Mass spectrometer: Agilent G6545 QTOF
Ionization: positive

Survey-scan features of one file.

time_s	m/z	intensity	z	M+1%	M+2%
172	399.162	5.0e3	-	-	-
172	449.322	4.7e3	-	-	-
172	479.333	4.3e3	-	-	-
172	541.071	3.7e3	1	36	-
172	532.217	3.1e3	-	-	-
172	451.123	3.0e3	-	-	-
172	649.212	1.3e4	1	30	8
172	525.101	1.1e4	1	30	-
172	636.228	7.0e3	1	36	-
172	315.139	4.5e3	-	-	-
172	471.093	4.2e3	-	-	-
172	598.064	4.2e3	-	-	-
172	549.125	3.6e3	-	-	-
172	573.120	3.5e3	-	-	-
172	636.172	3.2e3	-	-	-
172	648.225	2.9e3	-	-	-
173	401.135	1.9e4	1	25	-
173	706.307	1.8e4	1	40	14
173	574.197	1.3e4	1	30	-
173	545.126	1.2e4	1	31	-
173	463.338	9.4e3	1	35	-
173	259.202	9.1e3	1	19	-
173	107.049	8.5e3	-	-	-
173	717.201	6.0e3	1	37	-
173	540.171	5.7e3	-	-	-
173	275.092	5.3e3	-	-	-
173	523.145	5.3e3	1	30	-
173	326.103	2.9e3	-	-	-
173	287.055	2.8e3	-	-	-
173	573.082	2.8e3	-	-	-
173	668.268	1.8e4	1	47	14
173	219.102	7.9e3	1	18	-
173	565.144	6.9e3	-	-	-
173	631.199	5.2e3	-	-	-
173	281.049	4.3e3	-	-	-
173	554.223	3.7e3	-	-	-
173	561.094	3.3e3	-	-	-
173	302.270	3.3e3	-	-	-
173	626.242	3.1e3	-	-	-
173	577.065	3.0e3	-	-	-
